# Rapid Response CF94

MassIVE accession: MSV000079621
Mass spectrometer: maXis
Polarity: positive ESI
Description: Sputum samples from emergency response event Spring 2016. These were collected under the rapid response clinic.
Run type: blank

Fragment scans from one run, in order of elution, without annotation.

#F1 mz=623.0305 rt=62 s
strong (>30%): 540.0098 623.0312
medium (5-30%): 146.0953 331.9470 393.9696 414.0098 456.0004 477.9896 478.0280 525.9866 541.0031 558.0235 620.0984 621.4125

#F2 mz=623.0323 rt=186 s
strong (>30%): 475.9850 477.9844 540.0019 623.0330
medium (5-30%): 171.0147 374.8601 411.9860 455.9748 497.9908 541.0034 557.9548 583.7579 591.3687 619.8560

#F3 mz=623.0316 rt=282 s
strong (>30%): 133.0824 540.0074 558.0108 623.0311
medium (5-30%): 87.0438 99.9989 124.0800 326.9109 351.9522 416.9629 477.9896 478.9725 548.3049 580.4985

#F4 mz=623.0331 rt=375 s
strong (>30%): 184.0705 623.0314
medium (5-30%): 123.9967 158.9605 260.0552 325.1308 351.9747 375.2484 376.9021 457.0218 477.9880 540.0002 558.0127 559.0673

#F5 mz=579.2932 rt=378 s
strong (>30%): 184.0702 301.1405
medium (5-30%): 123.1151 124.0786 142.1269 221.1160 246.0361 253.0128 253.9812 301.2025 302.1387 327.2901 399.0087 431.1289

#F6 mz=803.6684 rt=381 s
strong (>30%): 184.0718
medium (5-30%): 105.1112 125.0059 130.0856 185.0725 217.1440 294.2083 316.1936 324.8407 345.2278 437.2636 475.3472 533.3697 537.3756

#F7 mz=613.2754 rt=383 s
strong (>30%): 301.1383 335.1225
medium (5-30%): 122.0633 175.0989 184.0726 206.0848 268.2675 274.9624 335.2472 336.1254 336.2094 344.2350 507.9672 572.5238

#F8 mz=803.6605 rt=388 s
strong (>30%): 184.0730
medium (5-30%): 83.8672 104.1089 133.0861 185.0735 227.1151 269.1550 310.2304 323.0017 340.2816 474.2035 487.2343 512.8484 638.4066

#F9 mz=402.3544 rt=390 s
strong (>30%): 283.2605
medium (5-30%): 90.0192 119.0853 121.1025 123.1204 130.0947 136.9361 163.0184 181.0428 195.0813 243.1284 284.2630 301.1356 349.7780

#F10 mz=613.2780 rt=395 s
strong (>30%): 301.1402 335.1223
medium (5-30%): 86.1026 109.1058 117.0884 176.1050 184.0655 303.1397 335.2103 336.1236 337.1310 339.2924 358.2112 408.3101

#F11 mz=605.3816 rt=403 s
strong (>30%): 301.1394 325.2181 327.2283
medium (5-30%): 133.0846 150.1445 154.0396 184.0712 240.1078 307.1848 328.1375 328.2332 352.0939 410.9127 533.4886

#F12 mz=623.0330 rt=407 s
strong (>30%): 184.0728 623.0304
medium (5-30%): 155.0974 177.1187 223.1217 233.2885 302.1438 329.1503 477.9887 540.0018 541.0106 558.0104 560.5959 621.4581

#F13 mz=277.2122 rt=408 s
strong (>30%): 149.0229 234.1256
medium (5-30%): 96.8733 104.9664 119.0884 121.0298 134.1014 154.9512 156.8896 159.1183 200.1043 249.1438 250.0935 262.1617

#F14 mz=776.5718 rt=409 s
strong (>30%): 133.0878 184.0713
medium (5-30%): 161.0927 166.0318 169.1919 175.0934 177.1139 184.1172 266.1486 367.2474 393.3036 437.2091 518.3319 668.6339

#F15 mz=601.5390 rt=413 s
strong (>30%): 167.1438 171.1381 199.1682 247.2391 265.2506 266.2556 283.2610 301.1389 323.2524
medium (5-30%): 133.0863 149.1337 153.1270 163.1457 301.2668

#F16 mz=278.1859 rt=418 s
strong (>30%): 149.0227
medium (5-30%): 121.0265 125.0793 150.0285 157.0891 165.0653 172.1133 178.0705 202.0952 232.1212 234.1235 235.1230 263.1604 278.1841

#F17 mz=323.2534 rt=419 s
strong (>30%): 97.0652 119.0841 135.1168 139.1124 163.1148 173.1317 184.2034 185.1308 186.2222 188.0823 201.1664 263.2511
medium (5-30%): 105.0699 163.1466

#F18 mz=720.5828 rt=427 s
strong (>30%): 184.0720
medium (5-30%): 46.0603 155.0081 167.0990 185.0747 237.1845 277.1891 282.2778 286.0687 321.1251 339.2924 350.2648 419.3039 423.1695

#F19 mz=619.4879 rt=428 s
strong (>30%): 104.1081 184.0724 321.2379 350.2586
medium (5-30%): 121.0639 167.9996 184.0965 217.1498 311.2781 339.2850 349.2427 377.2688 475.4167 540.0035

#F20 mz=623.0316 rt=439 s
strong (>30%): 104.1100 184.0710 540.0057 623.0300
medium (5-30%): 112.0506 227.1239 228.0565 289.2140 309.9485 321.1606 337.2703 430.2625 561.4052 616.5037

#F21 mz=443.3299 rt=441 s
strong (>30%): 443.3301
medium (5-30%): 105.1091 113.1073 124.9970 130.1377 197.0793 201.0706 267.1160 331.3103 355.2191 361.7979 369.2923 383.2458 413.3624

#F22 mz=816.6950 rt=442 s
strong (>30%): 184.0712
medium (5-30%): 125.0002 185.0746 186.0783 310.3083 630.6159
weak (<5%): 382.3669 442.3786

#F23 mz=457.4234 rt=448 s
strong (>30%): 95.0891 211.2056 229.2151 247.2224
medium (5-30%): 110.1067 123.1174 177.0955 181.0821 184.0709 227.0282 266.2915 333.1617 341.2930 397.2757

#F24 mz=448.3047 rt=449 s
strong (>30%): 201.1270
medium (5-30%): 129.8567 133.0659 151.1521 164.9171 169.0451 179.1329 189.1716 202.1246 257.1848 263.1351 273.1440 320.1524 399.2909

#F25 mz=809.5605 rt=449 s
strong (>30%): 184.0714
medium (5-30%): 118.1014 124.9925 133.0880 177.1077 185.0737 186.0801 197.2193 207.9924 280.1558 339.2813 353.2736 671.5467 809.5626

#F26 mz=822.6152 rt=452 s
strong (>30%): 184.0717
medium (5-30%): 104.1048 129.1418 133.0883 144.0672 152.1459 154.1827 161.1103 185.0769 204.0837 214.0762 356.9218 767.5322 822.6086

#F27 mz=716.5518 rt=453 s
strong (>30%): 133.0852 184.0729 221.1385
medium (5-30%): 117.0911 127.1492 177.1118 184.1075 197.2231 265.1642 282.2771 285.2779 329.3015 577.5189 716.5607

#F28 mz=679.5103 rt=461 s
strong (>30%): 351.2471
medium (5-30%): 184.0726 306.2411 321.2567 325.1646 349.2704 350.2680 351.2935 352.2503 353.2604 375.1901 378.3336 379.3327 622.4005

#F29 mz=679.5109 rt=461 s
strong (>30%): 351.2484 352.2531
medium (5-30%): 184.0704 187.0749 223.1512 305.2393 309.7366 313.2707 349.2628 352.3154 378.3335 379.3290 398.1434 462.7888

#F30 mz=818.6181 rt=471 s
strong (>30%): 184.0716
medium (5-30%): 124.9976 133.0856 177.1093 184.1055 185.0730 265.1603 818.6260
weak (<5%): 169.1893

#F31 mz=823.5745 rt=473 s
strong (>30%): 184.0719
medium (5-30%): 66.9016 124.9972 164.1087 184.9495 185.0723 186.0719 235.2444 271.1626 326.2712 512.0378 678.6215 766.5849 784.5200

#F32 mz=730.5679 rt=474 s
strong (>30%): 133.0847 184.0715
medium (5-30%): 124.9992 141.1619 161.1185 177.1103 185.0728 205.1441 211.2428 293.2441 299.2900 503.3197 713.5383 714.5638

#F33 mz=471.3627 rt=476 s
strong (>30%): 471.3644
medium (5-30%): 112.1119 124.9971 144.1032 149.1265 154.0990 181.0777 205.1586 239.0990 323.1485 324.3257 343.1517 409.2669 413.0840

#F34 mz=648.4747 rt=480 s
strong (>30%): 109.0995 351.2142 648.4720
medium (5-30%): 107.0888 126.9937 133.0883 139.0748 155.0948 184.1018 207.9980 227.1966 378.2344 391.4177 563.3947

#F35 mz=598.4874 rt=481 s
strong (>30%): 133.0870 155.1816 177.1102
medium (5-30%): 111.1171 125.1304 127.1485 141.1643 165.0909 184.0772 201.1102 211.2430 327.2132 343.3106 494.5189

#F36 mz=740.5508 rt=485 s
strong (>30%): 184.0721 309.2756
medium (5-30%): 104.1057 133.0871 164.0070 185.0734 310.2794 310.3222 353.3059 421.2478 457.2256 553.4788 604.5350 683.4976

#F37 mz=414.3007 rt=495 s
strong (>30%): 111.0812 189.1263
medium (5-30%): 102.0706 110.0753 112.0818 121.0988 135.1171 153.0912 177.1187 188.1204 201.0929 233.1911 237.0712 313.2730

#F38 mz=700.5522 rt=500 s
strong (>30%): 133.0848 184.0705
medium (5-30%): 113.1347 123.0754 139.1216 146.9852 176.0995 177.1115 179.1088 271.2608 282.2655 327.0796 374.2283 441.2457

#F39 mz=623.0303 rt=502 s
strong (>30%): 104.1076 107.0848 120.0143 131.0714 177.1221 285.1251 540.0032 558.0165 620.4993 623.0338
medium (5-30%): 115.0775 164.9249 322.1914 409.3391

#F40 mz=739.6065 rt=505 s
strong (>30%): 184.0714
medium (5-30%): 160.0072 183.8754 185.0745 186.0778 359.1222 381.2985 382.2972 385.2289 389.3089 434.1681 564.4758 683.4896 736.5727

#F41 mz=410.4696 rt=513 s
strong (>30%): 410.4694
medium (5-30%): 103.0390 126.0036 184.0732 214.2506 232.1697 242.2819 264.2646 265.2751 321.1612 355.2307 408.1979
weak (<5%): 231.0474 349.1205

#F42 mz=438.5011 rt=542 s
strong (>30%): 438.5000
medium (5-30%): 97.1063 113.1330 123.0776 134.1061 149.0291 149.1063 183.1456 214.2549 236.2487 271.3115 291.0390 392.2834 405.3750

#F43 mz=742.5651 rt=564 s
strong (>30%): 184.0716
medium (5-30%): 95.0858 125.1325 185.0767 308.2871 310.3129 329.9332 339.2874 357.8351 361.1214 403.2527 603.5267 605.5474 683.4947

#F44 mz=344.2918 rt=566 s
strong (>30%): 344.2907
medium (5-30%): 108.0909 125.0682 131.0828 148.0889 148.1155 163.0743 173.1135 227.1153 245.2265 250.1284 279.9398 288.2339 302.1233

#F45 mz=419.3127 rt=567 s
strong (>30%): 149.0229
medium (5-30%): 105.0706 109.0624 121.0816 184.0685 197.0662 211.1408 223.2023 224.2102 263.1678 360.2010 403.2097 417.2236 417.3374

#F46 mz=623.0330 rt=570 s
strong (>30%): 623.0314
medium (5-30%): 96.8794 137.1316 175.1369 189.9819 199.1980 205.1244 207.0992 265.2717 280.1361 304.0856 439.4197 604.6042 620.5117

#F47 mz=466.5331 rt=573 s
strong (>30%): 466.5338
medium (5-30%): 147.1193 151.1154 160.1304 164.0833 165.0855 177.0822 214.2507 248.1295 298.3411 309.3101 312.1553 359.3292 416.4879

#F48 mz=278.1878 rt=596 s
strong (>30%): 149.0241 234.1249
medium (5-30%): 105.0693 132.0861 145.0867 186.1230 202.1564 205.1019 206.0921 235.1288 249.1498 262.1537 263.1614 278.1866

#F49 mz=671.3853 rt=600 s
strong (>30%): 671.3836
medium (5-30%): 133.0841 153.0228 223.1311 253.1115 291.1720 296.1520 313.2689 338.1992 385.2883 391.3558 494.5328 639.5703 669.5297

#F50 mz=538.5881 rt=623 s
strong (>30%): 254.2817 268.2977 269.2983 536.5746
medium (5-30%): 77.9630 97.1064 121.0990 252.2738 264.2649 265.2808 268.3307 282.3121 283.3174 351.1699

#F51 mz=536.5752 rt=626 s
strong (>30%): 254.2796 268.2981 282.3137 536.5751
medium (5-30%): 181.0779 192.0287 255.2818 264.2690 265.2765 283.3160 285.3035 345.2357 482.5284 492.5533

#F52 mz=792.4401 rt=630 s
strong (>30%): 223.0612 355.0679 356.0681 371.0992 373.0966 461.3264 493.3885 593.3351 594.3390 609.3624
medium (5-30%): 297.0763 357.0655 372.0975 462.3271

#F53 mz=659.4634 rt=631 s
strong (>30%): 659.4610
medium (5-30%): 111.1162 234.1877 264.1676 264.2708 297.2604 409.0449 417.2872 426.4036 437.1839 583.4854 593.4184 600.5432 656.6348

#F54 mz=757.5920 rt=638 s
strong (>30%): 184.0725 757.5894
medium (5-30%): 146.9830 179.0691 186.1248 189.1115 251.1290 270.3387 281.0550 283.0445 299.0665 429.0853 755.6252 755.8106

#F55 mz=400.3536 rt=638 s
strong (>30%): 400.3574
medium (5-30%): 102.0728 107.0890 133.1046 167.1095 170.0231 191.1096 259.2291 284.2605 289.1503 331.3034 355.1895 359.2921 398.3402

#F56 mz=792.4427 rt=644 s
strong (>30%): 223.0609 299.0614 355.0697 356.0697 371.0973 461.3319 593.3327
medium (5-30%): 184.0700 297.0772 300.0596 329.3217 373.0951 429.0881 462.3224

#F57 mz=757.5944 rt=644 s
strong (>30%): 184.0720
medium (5-30%): 109.0705 167.9224 185.0930 342.2941 357.0648 360.0345 361.2878 573.4924 602.3136 655.3274 697.4758 698.4841 757.5958

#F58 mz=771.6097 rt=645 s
strong (>30%): 771.6149
medium (5-30%): 92.0769 164.0206 175.0990 179.1251 184.0733 211.0972 233.0671 364.2259 412.2198 498.2656 648.4105 768.5626 769.6891

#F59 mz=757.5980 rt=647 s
strong (>30%): 184.0722 757.5908
medium (5-30%): 75.0494 107.0828 126.1307 179.0652 182.1062 260.0040 312.3523 365.1899 415.0374 419.2596 642.6276 755.4624

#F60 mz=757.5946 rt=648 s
strong (>30%): 184.0712
medium (5-30%): 97.0672 146.9869 185.0796 233.2067 312.3665 339.2816 413.4112 425.2477 552.5118 697.0562 755.4573 755.7335 757.5941

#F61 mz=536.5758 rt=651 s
strong (>30%): 254.2843 536.5767
medium (5-30%): 125.1304 153.1193 205.0077 223.0596 255.2866 268.2995 282.2747 282.3122 334.1097 450.3918 482.5249 492.5466

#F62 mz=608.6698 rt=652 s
strong (>30%): 282.3134 355.0703
medium (5-30%): 155.1819 221.0784 268.2998 280.2929 281.0530 283.2671 283.3187 285.0049 335.0919 366.4110 520.5793 608.6737

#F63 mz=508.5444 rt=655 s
strong (>30%): 240.2711 254.2790 508.5426
medium (5-30%): 124.0831 162.9930 227.2649 235.1319 254.1334 255.2945 268.3070 269.3029 278.7966 449.2614 478.5375

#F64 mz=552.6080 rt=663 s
strong (>30%): 254.2826 282.3117
medium (5-30%): 226.2528 240.2657 255.2854 265.0218 268.2974 296.3275 464.5218 465.5624 483.5461 506.5693 520.5807 550.6310

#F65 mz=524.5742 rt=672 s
strong (>30%): 254.2840 282.3127 522.5623 522.6018
medium (5-30%): 94.0539 137.1341 193.1100 226.2509 255.2858 257.2904 283.3148 307.1962 493.5477 521.5425

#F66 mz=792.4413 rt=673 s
strong (>30%): 223.0615 355.0679 356.0678 371.1008 372.1036 461.3255 462.3286
medium (5-30%): 224.0618 297.0783 299.0669 357.0609 429.0861 535.3458 593.3330

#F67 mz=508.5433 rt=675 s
strong (>30%): 254.2853 508.5476
medium (5-30%): 109.1017 125.0682 151.1425 203.1024 226.1159 226.2534 227.2561 235.1230 252.2612 255.7237 305.3138 505.5181

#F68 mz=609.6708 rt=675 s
strong (>30%): 282.3135 283.3154
medium (5-30%): 105.9975 111.1165 117.1207 168.1827 181.0483 266.2496 296.3275 310.3427 459.4603 520.5776 521.6961 536.5882

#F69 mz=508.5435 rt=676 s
strong (>30%): 508.5461
medium (5-30%): 97.0673 104.9707 120.9897 131.0760 170.1295 179.0666 193.0850 223.0983 226.2416 240.2638 249.1142 254.2807 282.3153

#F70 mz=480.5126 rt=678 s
strong (>30%): 480.5086
medium (5-30%): 98.9821 102.1291 143.0720 163.1430 169.0967 204.1833 207.2052 209.0815 237.1024 256.2614 275.1747 325.1278 343.1999

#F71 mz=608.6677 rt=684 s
strong (>30%): 282.3115
medium (5-30%): 268.2952 283.3173 284.3257 291.1175 325.3714 377.2383 454.5008 488.0031 492.5458 520.5822 521.5778 606.6931 608.6749

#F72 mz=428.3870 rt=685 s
strong (>30%): 428.3894
medium (5-30%): 75.1029 149.1308 188.1208 193.0905 195.0732 209.0777 215.1249 230.1329 239.0929 269.1409 295.1469 368.2163 395.1989

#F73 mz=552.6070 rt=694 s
strong (>30%): 254.2822 268.2948 282.3155 464.5216
medium (5-30%): 145.0258 226.2480 255.2869 269.3020 283.3114 357.2343 483.5480 520.5806 550.6312 552.6138

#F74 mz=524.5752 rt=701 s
strong (>30%): 254.2812 282.3148 522.5608 522.5888
medium (5-30%): 124.0853 189.1252 198.2312 240.2692 255.2868 268.2940 283.3144 293.1728 492.5510 522.5089

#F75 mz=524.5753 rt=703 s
strong (>30%): 254.2827 282.3153
medium (5-30%): 124.0855 226.2505 255.2831 268.2968 283.3163 436.4824 465.2395 492.5498 493.5530 522.5605 522.5852 524.5731

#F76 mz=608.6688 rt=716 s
strong (>30%): 282.3136 520.5781
medium (5-30%): 101.0890 139.0724 198.2141 240.2617 254.2778 268.2936 283.3142 319.1938 482.5315 521.5818 554.5831 608.6610

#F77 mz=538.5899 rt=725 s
strong (>30%): 254.2813 268.2959 282.3149 482.5268 536.5756
medium (5-30%): 97.1005 240.2627 255.2846 269.3186 283.3190 464.5135 483.5417 492.5494 538.5841

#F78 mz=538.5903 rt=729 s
strong (>30%): 254.2833 282.3131 482.5208 536.5741 538.5826
medium (5-30%): 282.2762 283.3166 284.2902 299.3098 451.5069 464.5050 489.3615 492.5492 493.5547

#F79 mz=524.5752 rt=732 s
strong (>30%): 254.2822 282.3130 522.5637
medium (5-30%): 57.9868 135.1138 214.2565 226.2535 255.2837 283.3135 347.2875 436.4816 492.5435 522.6430 524.5783

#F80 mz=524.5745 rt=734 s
strong (>30%): 254.2827 282.3120 522.5615
medium (5-30%): 124.0921 198.2160 226.2500 241.2789 255.2847 268.3016 283.3185 437.4806 464.5200 479.5344 492.5531

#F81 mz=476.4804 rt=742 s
strong (>30%): 476.4829
medium (5-30%): 124.0899 130.1016 180.0815 223.0667 235.1292 237.1084 273.1406 289.1234 297.9882 419.3251 426.3267 429.3651 447.8224

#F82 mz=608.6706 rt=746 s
strong (>30%): 282.3126
medium (5-30%): 83.8852 156.1756 268.2953 280.1451 283.3131 296.3245 493.5488 494.5601 510.5584 520.5804 521.5755 538.6065 608.6654

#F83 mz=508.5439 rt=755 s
strong (>30%): 508.5449
medium (5-30%): 144.1006 179.1408 224.2067 226.2561 266.1066 268.9481 283.3065 284.2898 308.0809 389.2657 454.5052 459.9030 504.3891

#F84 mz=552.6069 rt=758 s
strong (>30%): 226.2484 254.2804 255.2858 282.3133 550.6243
medium (5-30%): 283.3098 284.2998 296.3245 429.1044 464.5194 482.5257 483.5335 550.7057 552.6044

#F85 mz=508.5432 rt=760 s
strong (>30%): 508.5436
medium (5-30%): 93.8978 105.0705 117.0605 127.1530 207.1164 219.1346 240.2634 267.1164 292.1733 357.3882 402.2560 421.2363 487.4763

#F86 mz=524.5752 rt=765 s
strong (>30%): 254.2812 282.3141 492.5461 522.5570
medium (5-30%): 226.2531 237.1143 255.2832 268.2991 269.3024 270.2734 282.3439 283.3168 324.3622 407.2304

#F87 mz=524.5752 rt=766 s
strong (>30%): 254.2818 255.2820 282.3120 492.5470 522.5652
medium (5-30%): 124.0896 125.0213 198.2235 204.8110 226.2483 269.2381 283.3195 408.4502 436.4881

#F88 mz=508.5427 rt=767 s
strong (>30%): 508.5438
medium (5-30%): 66.9667 111.1163 124.0877 171.0066 195.1006 226.2486 240.2650 251.0879 254.2982 256.2545 289.1398 375.1712 506.4715

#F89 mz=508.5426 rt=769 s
strong (>30%): 254.2821 508.5439
medium (5-30%): 107.0867 209.0743 226.2499 235.1316 254.3043 282.3088 310.0095 375.2517 454.5112 461.2079 505.3293 505.5201

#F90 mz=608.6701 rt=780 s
strong (>30%): 282.3138
medium (5-30%): 123.1155 254.2861 268.2974 283.2290 283.3178 284.3206 285.3337 296.3506 454.4883 483.3862 520.5830 521.5764 530.8395

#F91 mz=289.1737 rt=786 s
strong (>30%): 124.0860 148.0844
medium (5-30%): 107.0628 125.0989 136.0904 149.0807 161.1050 162.0950 166.0970 184.0826 207.1220 208.1295 217.1083 232.1390

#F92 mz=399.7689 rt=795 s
strong (>30%): 313.2016 322.2109 339.2223
medium (5-30%): 109.1017 163.0819 184.0743 214.9138 279.1620 295.1920 321.2076 331.2117 340.2193 357.2291 387.9924
